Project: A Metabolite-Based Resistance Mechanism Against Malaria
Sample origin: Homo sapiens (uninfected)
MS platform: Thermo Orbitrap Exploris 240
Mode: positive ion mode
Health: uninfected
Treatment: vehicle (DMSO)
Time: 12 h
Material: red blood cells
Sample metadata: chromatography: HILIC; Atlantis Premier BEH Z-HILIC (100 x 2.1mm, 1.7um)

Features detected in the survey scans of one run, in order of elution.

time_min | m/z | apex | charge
6.87 | 588.211 | 1.3e5 | 1
6.87 | 618.182 | 6.9e4 | -
6.87 | 220.011 | 6.7e4 | -
6.89 | 185.983 | 1.7e5 | -
6.89 | 104.070 | 1.5e5 | -
6.89 | 122.099 | 9.8e4 | -
6.89 | 733.254 | 9.1e4 | 1
6.89 | 200.121 | 8.0e4 | -
6.89 | 167.013 | 7.1e4 | -
6.89 | 190.979 | 6.6e4 | -
6.90 | 160.099 | 5.3e5 | 1
6.90 | 244.111 | 4.0e5 | 1
6.90 | 203.223 | 2.1e5 | -
6.90 | 160.092 | 1.9e5 | -
6.90 | 160.093 | 1.8e5 | -
6.90 | 160.102 | 1.8e5 | 1
6.90 | 160.103 | 7.0e4 | -
6.90 | 100.075 | 6.3e4 | -
6.92 | 194.138 | 3.9e5 | -
6.92 | 219.145 | 8.7e4 | -
6.92 | 319.186 | 7.4e4 | -
6.94 | 204.134 | 5.9e5 | 1
6.94 | 121.087 | 2.6e5 | -
6.94 | 184.133 | 1.7e5 | -
6.95 | 218.150 | 6.2e5 | 1
6.95 | 175.115 | 6.0e5 | -
6.95 | 192.123 | 2.8e5 | -
6.95 | 161.094 | 9.9e4 | -
6.97 | 88.075 | 5.0e5 | 1
6.97 | 117.074 | 3.7e5 | -
6.97 | 113.107 | 3.6e5 | -
6.97 | 172.133 | 3.6e5 | 1
6.97 | 115.123 | 2.9e5 | 1
6.97 | 185.128 | 1.8e5 | -
6.97 | 362.228 | 1.8e5 | 1
6.97 | 241.147 | 1.3e5 | -
6.97 | 241.095 | 9.2e4 | -
6.97 | 190.143 | 6.5e4 | -
6.98 | 114.066 | 2.3e5 | -
6.98 | 225.121 | 1.5e5 | -
6.98 | 221.092 | 1.3e5 | 1
6.98 | 279.093 | 6.5e4 | -
7.00 | 100.076 | 1.1e5 | -
7.01 | 175.144 | 3.7e5 | 1
7.01 | 74.078 | 1.9e5 | -
7.01 | 163.116 | 9.6e4 | -
7.03 | 188.128 | 6.5e5 | -
7.03 | 146.081 | 4.1e5 | -
7.03 | 203.146 | 1.1e5 | -
7.03 | 202.143 | 1.0e5 | -
7.04 | 174.117 | 1.6e5 | -
7.04 | 294.154 | 6.7e4 | -
7.04 | 261.130 | 6.4e4 | -
7.06 | 79.021 | 2.4e5 | -
7.07 | 494.811 | 2.7e5 | -
7.07 | 470.811 | 1.2e5 | -
7.07 | 260.993 | 1.0e5 | -
7.09 | 116.074 | 2.8e5 | -
7.09 | 237.087 | 2.2e5 | 1
7.09 | 196.094 | 1.6e5 | -
7.09 | 212.068 | 8.9e4 | -
7.09 | 175.109 | 7.8e4 | -
7.11 | 146.081 | 5.6e5 | 1
7.11 | 120.084 | 2.9e5 | 1
7.11 | 174.108 | 1.7e5 | -
7.11 | 174.117 | 1.5e5 | -
7.12 | 74.078 | 4.2e5 | -
7.12 | 158.092 | 2.5e5 | -
7.12 | 88.075 | 2.4e5 | -
7.12 | 117.067 | 1.6e5 | -
7.12 | 731.239 | 1.5e5 | 1
7.12 | 186.943 | 1.4e5 | -
7.12 | 283.132 | 9.5e4 | -
7.12 | 138.052 | 6.6e4 | -
7.14 | 170.970 | 2.7e5 | -
7.14 | 64.016 | 1.9e5 | -
7.14 | 160.034 | 1.9e5 | -
7.14 | 278.116 | 1.5e5 | 1
7.14 | 176.008 | 9.4e4 | -
7.14 | 276.144 | 6.9e4 | -
7.15 | 601.318 | 1.9e5 | 1
7.15 | 241.148 | 1.6e5 | -
7.15 | 228.159 | 1.1e5 | -
7.17 | 175.116 | 4.9e5 | -
7.17 | 115.123 | 2.6e5 | -
7.17 | 494.811 | 2.5e5 | -
7.17 | 166.086 | 1.1e5 | -
7.18 | 147.168 | 8.4e4 | -
7.20 | 72.081 | 3.0e5 | -
7.20 | 192.123 | 2.0e5 | -
7.20 | 241.147 | 1.3e5 | -
7.20 | 167.154 | 1.3e5 | -
7.20 | 157.133 | 8.0e4 | -
7.22 | 114.066 | 2.6e5 | -
7.22 | 263.136 | 7.6e4 | -
7.23 | 194.117 | 4.7e5 | -
7.25 | 210.196 | 7.0e4 | -
7.26 | 284.206 | 1.5e5 | -
7.26 | 190.143 | 1.1e5 | -
7.26 | 102.091 | 1.1e5 | -
7.26 | 144.138 | 7.6e4 | -
7.26 | 69.045 | 7.4e4 | -
7.28 | 130.159 | 3.1e5 | -
7.28 | 79.021 | 2.4e5 | -
7.28 | 166.086 | 1.0e5 | -
7.29 | 162.108 | 3.8e5 | 1
7.29 | 163.109 | 2.6e5 | 1
7.29 | 162.106 | 1.9e5 | 1
7.29 | 102.128 | 1.8e5 | -
7.29 | 240.180 | 1.4e5 | -
7.29 | 145.170 | 7.2e4 | -
7.32 | 184.181 | 1.9e5 | -
7.32 | 143.154 | 1.2e5 | -
7.34 | 184.985 | 2.9e5 | -
7.34 | 100.112 | 1.8e5 | -
7.34 | 220.165 | 6.6e4 | -
7.35 | 194.117 | 5.3e5 | -
7.35 | 115.123 | 3.4e5 | -
7.35 | 214.143 | 1.2e5 | -
7.35 | 114.091 | 1.2e5 | -
7.35 | 143.081 | 7.8e4 | -
7.37 | 130.159 | 3.1e5 | -
7.37 | 165.058 | 1.2e5 | -
7.37 | 166.086 | 8.8e4 | -
7.37 | 409.195 | 7.2e4 | -
7.39 | 113.107 | 4.5e5 | 1
7.39 | 215.139 | 4.4e5 | 1
7.39 | 189.123 | 1.4e5 | -
7.39 | 217.104 | 8.7e4 | -
7.39 | 127.935 | 7.6e4 | -
7.40 | 246.016 | 5.5e5 | 1
7.40 | 115.123 | 3.7e5 | 1
7.40 | 305.148 | 2.9e5 | 1
7.40 | 195.123 | 2.8e5 | -
7.40 | 88.075 | 2.8e5 | -
7.40 | 125.938 | 2.1e5 | -
7.40 | 131.118 | 1.7e5 | -
7.40 | 182.165 | 1.4e5 | -
7.40 | 117.138 | 1.0e5 | -
7.43 | 139.123 | 3.4e5 | 1
7.43 | 368.219 | 1.3e5 | -
7.43 | 189.052 | 9.8e4 | -
7.45 | 233.078 | 4.0e5 | 1
7.46 | 182.081 | 6.2e5 | -
7.46 | 79.990 | 3.0e5 | -
7.46 | 202.143 | 2.9e5 | 1
7.46 | 230.151 | 2.1e5 | -
7.46 | 246.108 | 1.5e5 | -
7.46 | 610.718 | 1.4e5 | -
7.46 | 156.042 | 1.3e5 | -
7.46 | 323.217 | 1.2e5 | -
7.46 | 166.086 | 1.1e5 | -
7.46 | 694.679 | 8.1e4 | -
7.46 | 347.182 | 8.0e4 | -
7.48 | 102.091 | 3.1e5 | -
7.48 | 85.028 | 1.8e5 | -
7.48 | 284.029 | 1.5e5 | -
7.48 | 365.157 | 8.2e4 | -
7.48 | 445.292 | 7.6e4 | -
7.48 | 186.981 | 7.1e4 | -
7.48 | 266.151 | 6.5e4 | -
7.49 | 140.995 | 4.1e5 | -
7.49 | 321.130 | 1.5e5 | -
7.49 | 200.062 | 1.0e5 | -
7.49 | 459.307 | 1.0e5 | 1
7.49 | 401.266 | 8.9e4 | -
7.49 | 415.281 | 7.5e4 | -
7.49 | 405.224 | 7.0e4 | -
7.49 | 503.334 | 6.8e4 | -
7.49 | 367.991 | 6.5e4 | -
7.49 | 397.813 | 6.3e4 | -
7.51 | 277.104 | 5.0e5 | 1
7.51 | 190.143 | 3.1e5 | 1
7.51 | 188.101 | 2.3e5 | -
7.52 | 165.054 | 1.2e5 | -
7.52 | 112.895 | 1.2e5 | -
7.52 | 289.141 | 7.8e4 | -
7.56 | 257.993 | 4.7e5 | -
7.56 | 302.987 | 1.1e5 | -
7.56 | 264.013 | 1.1e5 | -
7.56 | 259.991 | 7.8e4 | -
7.56 | 60.304 | 7.8e4 | -
7.59 | 190.912 | 1.0e5 | -
7.59 | 222.940 | 6.9e4 | -
7.60 | 192.123 | 4.7e5 | -
7.62 | 116.070 | 2.9e5 | -
7.62 | 278.967 | 6.6e4 | -
7.62 | 290.828 | 6.3e4 | -
7.63 | 300.084 | 4.0e5 | -
7.63 | 338.040 | 2.0e5 | -
7.63 | 425.915 | 1.2e5 | -
7.63 | 341.954 | 9.0e4 | -
7.65 | 230.079 | 6.5e5 | 1
7.65 | 526.756 | 1.6e5 | -
7.65 | 282.816 | 1.2e5 | -
7.65 | 458.747 | 8.7e4 | -
7.65 | 444.793 | 8.6e4 | -
7.66 | 274.873 | 4.4e5 | -
7.66 | 442.795 | 2.1e5 | -
7.66 | 112.896 | 1.9e5 | -
7.66 | 124.928 | 1.8e5 | -
7.66 | 280.818 | 1.8e5 | -
7.66 | 144.102 | 1.7e5 | -
7.66 | 448.740 | 8.1e4 | -
7.66 | 210.888 | 7.9e4 | -
7.66 | 104.070 | 6.5e4 | -
7.68 | 375.811 | 4.6e5 | -
7.68 | 122.922 | 4.2e5 | -
7.68 | 122.921 | 3.5e5 | -
7.68 | 182.057 | 3.0e5 | -
7.68 | 358.834 | 2.0e5 | -
7.68 | 797.614 | 1.6e5 | -
7.68 | 206.891 | 1.5e5 | -
7.68 | 458.786 | 9.2e4 | -
7.68 | 752.633 | 8.4e4 | -
7.68 | 114.893 | 7.9e4 | -
7.68 | 292.854 | 6.7e4 | -
7.68 | 612.716 | 6.5e4 | -
7.69 | 714.649 | 5.9e5 | 1
7.69 | 290.836 | 5.3e5 | -
7.69 | 122.921 | 4.2e5 | -
7.69 | 290.855 | 3.0e5 | -
7.69 | 214.084 | 2.9e5 | -
7.69 | 206.879 | 2.4e5 | -
7.69 | 60.526 | 2.2e5 | -
7.69 | 290.861 | 2.0e5 | -
7.69 | 292.834 | 1.7e5 | -
7.69 | 458.748 | 1.2e5 | -
7.69 | 206.894 | 1.0e5 | -
7.69 | 753.633 | 1.0e5 | -
7.69 | 290.830 | 9.9e4 | -
7.69 | 374.792 | 8.3e4 | -
7.69 | 69.855 | 8.1e4 | -
7.69 | 78.962 | 8.0e4 | -
7.69 | 364.779 | 7.0e4 | -
7.69 | 879.076 | 6.6e4 | -
7.71 | 60.304 | 5.0e5 | -
7.71 | 798.610 | 4.0e5 | 1
7.71 | 837.594 | 2.6e5 | 1
7.71 | 882.572 | 2.1e5 | 1
7.71 | 69.633 | 1.7e5 | -
7.71 | 528.755 | 7.0e4 | -
7.73 | 210.882 | 4.6e5 | -
7.73 | 126.921 | 2.4e5 | -
7.73 | 72.712 | 1.4e5 | -
7.73 | 292.836 | 1.4e5 | -
7.73 | 292.831 | 6.4e4 | -
7.74 | 836.594 | 1.5e5 | -
7.74 | 166.950 | 1.0e5 | -
7.74 | 125.926 | 8.5e4 | -
7.74 | 754.632 | 8.1e4 | -
7.77 | 276.871 | 1.0e5 | -
7.77 | 481.775 | 6.5e4 | -
7.82 | 397.813 | 8.5e4 | -
7.82 | 347.183 | 7.3e4 | -
7.83 | 277.104 | 5.3e5 | -
7.83 | 203.139 | 8.0e4 | -
7.83 | 315.156 | 7.6e4 | -
7.83 | 357.240 | 7.4e4 | -
7.85 | 166.086 | 1.1e5 | -
7.85 | 266.151 | 9.6e4 | -
7.85 | 210.089 | 7.2e4 | -
7.85 | 74.095 | 6.3e4 | -
7.86 | 233.078 | 4.4e5 | 1
7.86 | 190.143 | 1.5e5 | 1
7.86 | 156.042 | 1.4e5 | -
7.86 | 103.039 | 1.1e5 | -
7.86 | 289.141 | 8.4e4 | -
7.88 | 116.070 | 3.5e5 | -
7.88 | 129.138 | 8.0e4 | -
7.88 | 232.810 | 8.0e4 | -
7.93 | 616.176 | 1.3e5 | -
7.94 | 189.052 | 1.9e5 | 1
7.94 | 202.143 | 1.2e5 | 1
7.96 | 194.117 | 5.0e5 | -
7.96 | 104.107 | 6.4e4 | -
7.99 | 242.158 | 1.5e5 | -
8.00 | 72.081 | 3.0e5 | -
8.00 | 112.095 | 9.8e4 | -
8.00 | 198.064 | 6.8e4 | -
8.00 | 103.123 | 6.6e4 | -
8.03 | 307.143 | 2.3e5 | -
8.03 | 184.181 | 2.1e5 | -
8.03 | 146.117 | 9.2e4 | -
8.05 | 185.983 | 1.2e5 | -
8.05 | 231.170 | 9.1e4 | -
8.05 | 210.196 | 7.1e4 | -
8.08 | 494.811 | 2.8e5 | 1
8.08 | 470.811 | 1.5e5 | -
8.08 | 270.085 | 1.2e5 | -
8.08 | 401.904 | 1.1e5 | -
8.08 | 275.008 | 9.7e4 | -
8.11 | 214.105 | 1.0e5 | -
8.11 | 246.108 | 8.7e4 | -
8.11 | 264.844 | 7.9e4 | -
8.11 | 279.110 | 7.6e4 | -
8.11 | 258.899 | 7.3e4 | -
8.13 | 324.077 | 2.5e5 | 1
8.13 | 260.106 | 2.4e5 | -
8.13 | 277.089 | 7.2e4 | -
8.14 | 88.075 | 2.6e5 | -
8.14 | 219.026 | 1.1e5 | -
8.14 | 184.094 | 7.4e4 | -
8.16 | 368.219 | 2.5e5 | 1
8.16 | 198.052 | 1.6e5 | -
8.16 | 89.107 | 8.0e4 | -
8.17 | 182.057 | 2.2e5 | 1
8.19 | 214.084 | 5.2e5 | -
8.19 | 186.981 | 9.9e4 | -
8.19 | 508.002 | 6.6e4 | -
8.20 | 176.123 | 9.6e4 | -
8.20 | 217.104 | 9.1e4 | -
8.20 | 155.010 | 7.1e4 | -
8.22 | 198.110 | 3.3e5 | -
8.22 | 494.811 | 1.6e5 | -
8.22 | 247.108 | 1.1e5 | -
8.22 | 470.811 | 9.9e4 | -
8.22 | 233.982 | 8.6e4 | -
8.22 | 414.045 | 7.7e4 | -
8.22 | 511.838 | 7.4e4 | -
8.24 | 72.081 | 3.5e5 | -
8.24 | 184.985 | 2.5e5 | 1
8.24 | 143.154 | 1.4e5 | -
8.24 | 117.138 | 1.3e5 | -
8.24 | 261.131 | 8.3e4 | -
8.24 | 145.170 | 6.9e4 | -
8.25 | 194.117 | 6.4e5 | -
8.25 | 115.123 | 4.2e5 | 1
8.25 | 130.159 | 3.1e5 | 1
8.25 | 166.086 | 1.0e5 | 1
8.25 | 284.206 | 6.9e4 | -
8.27 | 112.896 | 3.4e5 | -
8.27 | 239.149 | 2.6e5 | 1
8.27 | 195.123 | 2.5e5 | -
8.27 | 375.321 | 2.3e5 | -
8.27 | 168.069 | 2.0e5 | -
8.27 | 182.165 | 1.5e5 | 1
8.27 | 114.091 | 1.5e5 | -
8.27 | 96.922 | 1.4e5 | -
8.27 | 188.128 | 1.3e5 | 1
8.27 | 204.123 | 1.2e5 | -
8.27 | 256.175 | 1.2e5 | -
8.27 | 90.091 | 1.1e5 | -
8.27 | 393.338 | 1.1e5 | -
8.27 | 114.893 | 1.0e5 | -
8.27 | 300.201 | 9.7e4 | 1
8.27 | 156.149 | 8.9e4 | -
8.27 | 157.133 | 8.8e4 | -
8.27 | 188.092 | 7.2e4 | -
8.28 | 160.097 | 4.0e5 | 1
8.28 | 262.128 | 3.8e5 | 1
8.28 | 733.995 | 1.3e5 | -
8.28 | 735.992 | 1.1e5 | -
8.28 | 228.195 | 8.9e4 | -
8.28 | 116.107 | 8.4e4 | -
8.28 | 122.081 | 8.0e4 | -
8.28 | 280.139 | 7.8e4 | -
8.28 | 170.117 | 7.4e4 | -
8.28 | 654.131 | 6.7e4 | 1
8.28 | 287.080 | 6.4e4 | -
8.30 | 731.998 | 1.0e5 | -
8.31 | 180.086 | 1.0e5 | -
8.31 | 386.146 | 9.9e4 | -
8.31 | 198.097 | 6.5e4 | -
8.33 | 709.072 | 5.1e5 | 1
8.33 | 285.047 | 2.6e5 | -
8.33 | 338.050 | 1.8e5 | -
8.33 | 287.044 | 1.5e5 | -
8.33 | 179.040 | 1.4e5 | -
8.33 | 707.074 | 1.1e5 | -
8.33 | 336.053 | 8.7e4 | -
8.33 | 553.058 | 6.5e4 | -
8.34 | 717.060 | 5.1e5 | 1
8.34 | 283.049 | 1.6e5 | -
8.34 | 340.047 | 1.5e5 | -
8.34 | 177.043 | 1.4e5 | -
8.34 | 721.054 | 7.2e4 | -
8.37 | 716.024 | 1.6e5 | -
8.37 | 720.018 | 1.4e5 | -
8.37 | 203.052 | 1.3e5 | -
8.37 | 722.015 | 8.6e4 | -
8.37 | 714.027 | 7.5e4 | -
8.37 | 290.002 | 6.7e4 | -
8.39 | 82.945 | 6.4e5 | -
8.39 | 718.021 | 1.9e5 | -
8.39 | 722.976 | 8.4e4 | -
8.39 | 724.973 | 7.8e4 | -
8.39 | 720.979 | 7.7e4 | -
8.40 | 90.976 | 6.1e5 | -
8.40 | 727.932 | 8.9e4 | -
8.42 | 752.709 | 1.5e5 | -
8.42 | 757.664 | 1.4e5 | -
8.42 | 96.922 | 1.3e5 | -
8.42 | 750.711 | 1.3e5 | -
8.42 | 759.661 | 1.2e5 | -
8.42 | 745.756 | 1.1e5 | -
8.42 | 749.750 | 9.8e4 | -
8.43 | 432.693 | 5.6e5 | -
8.43 | 430.696 | 5.3e5 | -
8.43 | 138.906 | 5.0e5 | -
